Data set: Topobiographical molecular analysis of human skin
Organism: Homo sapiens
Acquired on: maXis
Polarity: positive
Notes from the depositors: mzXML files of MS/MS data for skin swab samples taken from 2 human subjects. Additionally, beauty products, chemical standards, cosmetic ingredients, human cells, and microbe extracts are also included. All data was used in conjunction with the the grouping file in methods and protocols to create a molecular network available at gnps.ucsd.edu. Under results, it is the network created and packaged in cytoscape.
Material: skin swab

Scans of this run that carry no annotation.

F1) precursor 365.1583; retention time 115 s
mz Abund
243.102 1.000
220.824 0.719
265.983 0.656
347.319 0.656
233.076 0.625
252.821 0.594
329.968 0.594
360.269 0.594
340.182 0.500

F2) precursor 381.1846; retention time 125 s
mz Abund
233.070 1.000
251.079 0.371
335.173 0.130
336.178 0.106
234.069 0.101
232.151 0.072
144.062 0.066
192.020 0.066
306.162 0.066
95.050 0.058
336.303 0.058
224.047 0.056
323.993 0.056
325.089 0.056
379.117 0.056
205.073 0.053
223.084 0.053
324.086 0.053
147.037 0.050
150.941 0.050
171.100 0.050
288.131 0.050
301.170 0.050

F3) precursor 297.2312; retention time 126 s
mz Abund
149.118 1.000
257.248 0.355
131.108 0.246
117.090 0.176
239.009 0.125
195.977 0.099
259.250 0.099
239.234 0.093
143.114 0.083
171.010 0.083
241.167 0.083
240.248 0.077
265.112 0.077
90.909 0.073
121.105 0.073
162.133 0.073
295.152 0.073
136.909 0.070
238.228 0.070
275.267 0.070
161.132 0.067
168.088 0.067
235.083 0.067
259.170 0.067
267.032 0.064
118.091 0.061
150.119 0.061
279.108 0.061
289.279 0.054
123.115 0.048
258.249 0.048

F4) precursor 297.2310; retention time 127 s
mz Abund
149.117 1.000
131.107 0.421
257.248 0.374
117.091 0.240
258.246 0.123
239.240 0.120
241.010 0.117
275.255 0.098
249.045 0.095
151.150 0.070
132.114 0.066
240.020 0.066
123.117 0.063
149.142 0.063
165.086 0.063
178.998 0.063
95.083 0.060
115.075 0.060
150.123 0.060
205.076 0.060
217.953 0.060
239.011 0.060

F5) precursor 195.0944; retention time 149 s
mz Abund
195.092 1.000
177.055 0.110
141.977 0.096
110.923 0.092
124.968 0.081
131.948 0.077
154.967 0.077
157.027 0.077
175.035 0.077
141.064 0.074
143.057 0.074
152.970 0.074
153.975 0.074
173.070 0.074
174.982 0.074
133.010 0.070
158.095 0.070
192.986 0.070

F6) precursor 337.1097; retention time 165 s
mz Abund
335.198 1.000
335.172 0.912
219.132 0.735
208.880 0.677
277.109 0.677
166.134 0.647
257.978 0.647
271.203 0.647
265.002 0.617
271.072 0.617
156.142 0.559
218.958 0.559

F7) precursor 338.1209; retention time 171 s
mz Abund
156.913 1.000
278.026 0.956
244.041 0.869
279.148 0.869
280.265 0.869

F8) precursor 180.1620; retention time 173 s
mz Abund
163.133 1.000
107.070 0.777
154.075 0.562
101.097 0.209
119.054 0.185
126.044 0.179
175.063 0.170
128.060 0.161
163.028 0.153
164.136 0.120
108.073 0.109
141.068 0.099
145.018 0.074
145.120 0.068
147.083 0.067
149.053 0.065
147.033 0.059
165.140 0.052
155.088 0.042
132.062 0.041
110.049 0.039
155.068 0.039
163.081 0.039
111.014 0.038
169.097 0.038
160.093 0.036
119.027 0.035
129.021 0.035
145.040 0.033
153.066 0.033
161.061 0.033
168.986 0.033
91.061 0.032
108.996 0.032
134.976 0.032
100.996 0.030

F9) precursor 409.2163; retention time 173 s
mz Abund
247.085 1.000
265.096 0.307
131.037 0.225
248.090 0.136
113.026 0.130
149.048 0.122
363.203 0.093
129.022 0.078
175.064 0.078
201.077 0.078
219.089 0.072
157.055 0.054
111.013 0.052
193.073 0.049
132.045 0.047
165.047 0.046
249.090 0.046
187.120 0.043
185.113 0.040
113.003 0.035
167.086 0.035
237.060 0.035
251.073 0.035
174.964 0.034
182.104 0.034
245.074 0.034
147.031 0.032
220.089 0.032
327.197 0.032
255.083 0.031
390.403 0.031
175.180 0.029
186.118 0.029
191.032 0.029
237.096 0.029
257.049 0.029

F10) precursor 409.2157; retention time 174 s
mz Abund
247.084 1.000
265.095 0.337
131.036 0.110
129.020 0.108
363.205 0.108
113.030 0.104
147.037 0.084
157.058 0.078
149.049 0.076
175.065 0.063
219.089 0.063
249.126 0.059
186.113 0.051
248.087 0.051
245.057 0.049
250.072 0.049
266.099 0.049
267.094 0.049
185.112 0.047
148.041 0.045
111.013 0.043
177.093 0.043
355.099 0.043
313.117 0.041
167.058 0.039
229.035 0.039
350.223 0.039
364.206 0.037
193.068 0.035
237.102 0.035
201.081 0.033

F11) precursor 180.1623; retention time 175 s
mz Abund
163.133 1.000
107.070 0.522
154.075 0.198
101.095 0.113
128.060 0.105
164.137 0.097
175.064 0.094
108.074 0.067
145.016 0.060
119.056 0.055
126.044 0.055
132.061 0.045
163.028 0.040
141.063 0.037
123.044 0.036
145.123 0.036
157.054 0.036
153.067 0.035
103.026 0.027
129.019 0.027
104.034 0.026
162.070 0.024
169.096 0.024
131.038 0.022
119.107 0.021
154.989 0.021
161.060 0.021
89.057 0.021
121.068 0.021
161.029 0.021
118.998 0.019
149.047 0.019
127.004 0.018
132.003 0.018
159.981 0.018

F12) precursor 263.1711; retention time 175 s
mz Abund
182.107 1.000
217.052 0.104
235.063 0.101
100.994 0.083
175.065 0.081
232.043 0.079
183.103 0.075
261.120 0.073
145.017 0.070
219.091 0.062
163.028 0.058
116.964 0.052
131.039 0.050
163.135 0.048
237.106 0.048
119.054 0.046
149.047 0.046
135.945 0.044
154.073 0.044
128.994 0.043
148.950 0.043
157.054 0.043
218.047 0.043
143.989 0.041
147.030 0.041
171.015 0.041
189.020 0.041
201.085 0.041
204.075 0.041
162.985 0.039
207.051 0.039
247.085 0.039
173.995 0.037
181.879 0.037
184.095 0.037
225.117 0.037

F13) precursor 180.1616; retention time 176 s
mz Abund
163.133 1.000
107.071 0.926
154.075 0.307
164.135 0.174
163.024 0.151
145.120 0.124
145.016 0.101
128.058 0.097
149.053 0.097
119.054 0.092
102.099 0.078
108.072 0.069
175.065 0.069
126.060 0.063
110.048 0.061
126.044 0.053
157.056 0.050
169.097 0.050
105.033 0.048
134.973 0.048
116.971 0.046
155.070 0.046
160.988 0.046
101.098 0.044
147.027 0.044
158.058 0.044
89.061 0.042
137.011 0.042
137.093 0.042
153.076 0.042
169.061 0.042
97.966 0.040
129.015 0.040
139.980 0.040
159.974 0.036

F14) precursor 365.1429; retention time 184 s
mz Abund
365.139 1.000
268.981 0.039
165.065 0.036
149.134 0.034
185.113 0.034
255.951 0.034
263.945 0.034
323.943 0.034
363.067 0.032
341.182 0.031
207.178 0.029

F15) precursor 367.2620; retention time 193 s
mz Abund
365.136 1.000
185.115 0.244
209.072 0.089
203.122 0.085
260.057 0.078
341.236 0.078
183.152 0.070
365.322 0.063

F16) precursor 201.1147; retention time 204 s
mz Abund
201.112 1.000
111.044 0.516
129.054 0.480
101.060 0.184
147.061 0.144
102.062 0.108
112.047 0.084
96.963 0.060
117.932 0.060
109.103 0.058
175.981 0.055
185.010 0.051
199.138 0.051
130.057 0.049
143.996 0.049
155.968 0.049
183.099 0.049
106.991 0.046
130.030 0.046
137.053 0.046
138.098 0.046
153.951 0.046
145.019 0.044
148.027 0.044
155.107 0.044
162.004 0.044
128.950 0.040
158.967 0.038
137.096 0.033
165.096 0.033

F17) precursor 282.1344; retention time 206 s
mz Abund
223.093 1.000
224.096 0.132
166.180 0.105
102.053 0.083
163.147 0.083
190.983 0.083
223.048 0.083
265.141 0.083
230.093 0.079
241.114 0.079
222.244 0.075
229.207 0.053

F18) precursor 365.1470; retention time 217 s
mz Abund
243.094 1.000
313.219 0.550
254.889 0.525

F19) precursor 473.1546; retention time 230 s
mz Abund
297.065 1.000
279.053 0.410
197.010 0.390
298.062 0.271
315.077 0.129
179.001 0.119
215.022 0.119
269.069 0.116
180.007 0.100
209.035 0.090
280.057 0.087
296.058 0.084
106.042 0.074
100.930 0.071
160.990 0.071
471.257 0.065
105.035 0.061
193.132 0.061
294.043 0.061
316.084 0.052

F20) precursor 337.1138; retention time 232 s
mz Abund
297.064 1.000
279.047 0.614
266.022 0.544
236.023 0.439
237.032 0.439
304.041 0.421
309.046 0.421
115.983 0.368
315.064 0.368
212.974 0.351
223.078 0.351
248.001 0.333
280.057 0.281
298.076 0.281
295.015 0.263

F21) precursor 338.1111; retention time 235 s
mz Abund
297.059 1.000
179.916 0.633
147.046 0.469
101.951 0.429
336.183 0.429
218.009 0.408
267.077 0.388
272.055 0.388
336.274 0.388

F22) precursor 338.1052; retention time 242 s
mz Abund
338.105 1.000
167.990 0.295
270.088 0.263
317.166 0.242
223.054 0.210
250.902 0.210
295.193 0.210
197.003 0.200
287.066 0.200
310.951 0.200
268.940 0.179
297.060 0.147

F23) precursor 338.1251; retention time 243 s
mz Abund
247.910 1.000
331.222 0.733
217.079 0.667
247.876 0.667
268.147 0.633
279.052 0.633

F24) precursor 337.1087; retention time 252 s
mz Abund
337.106 1.000
164.083 0.082
208.102 0.082
161.097 0.075
333.891 0.072
165.165 0.069
293.107 0.065
335.173 0.065
227.174 0.062
296.048 0.062
300.059 0.052

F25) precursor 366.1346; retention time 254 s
mz Abund
366.136 1.000
114.971 0.266
281.185 0.223
153.022 0.213
139.039 0.202
239.121 0.202
254.877 0.202
333.070 0.202
243.100 0.138

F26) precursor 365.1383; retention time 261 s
mz Abund
365.136 1.000
363.208 0.106
205.099 0.049
321.040 0.049
215.071 0.047
195.099 0.045
196.013 0.045
319.198 0.045
341.101 0.045
348.276 0.045
327.190 0.042
345.202 0.042
243.088 0.040

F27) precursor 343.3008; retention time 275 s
mz Abund
240.233 1.000
163.077 0.199
241.235 0.186
105.035 0.050
164.079 0.035
343.296 0.031
304.037 0.029
184.025 0.023
267.233 0.021
325.096 0.021
185.121 0.020
194.910 0.020
279.141 0.020
303.088 0.020
227.168 0.018
103.056 0.017
286.096 0.017
301.056 0.017
274.132 0.017
280.152 0.017
325.254 0.017
341.178 0.015
242.242 0.014
331.203 0.013

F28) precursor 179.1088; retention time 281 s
mz Abund
179.106 1.000
161.098 0.184
123.043 0.142
162.101 0.123
111.974 0.087
131.976 0.087
147.075 0.081
161.058 0.074
120.079 0.071
132.964 0.071
105.070 0.068
151.073 0.068
97.990 0.065
107.071 0.065
135.077 0.061
163.131 0.061
154.987 0.058

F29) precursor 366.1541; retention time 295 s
mz Abund
269.037 1.000
243.093 0.954
337.899 0.909
199.014 0.863

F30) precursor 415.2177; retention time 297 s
mz Abund
119.086 1.000
120.087 0.132
135.078 0.105
105.070 0.087
415.212 0.084
130.060 0.075
107.086 0.072
109.067 0.069
399.971 0.069
102.953 0.063
104.999 0.063
142.976 0.063
413.327 0.063
295.200 0.060
329.925 0.060
413.284 0.060
97.098 0.057
147.061 0.057
163.114 0.057
217.120 0.057
277.115 0.057
341.190 0.042
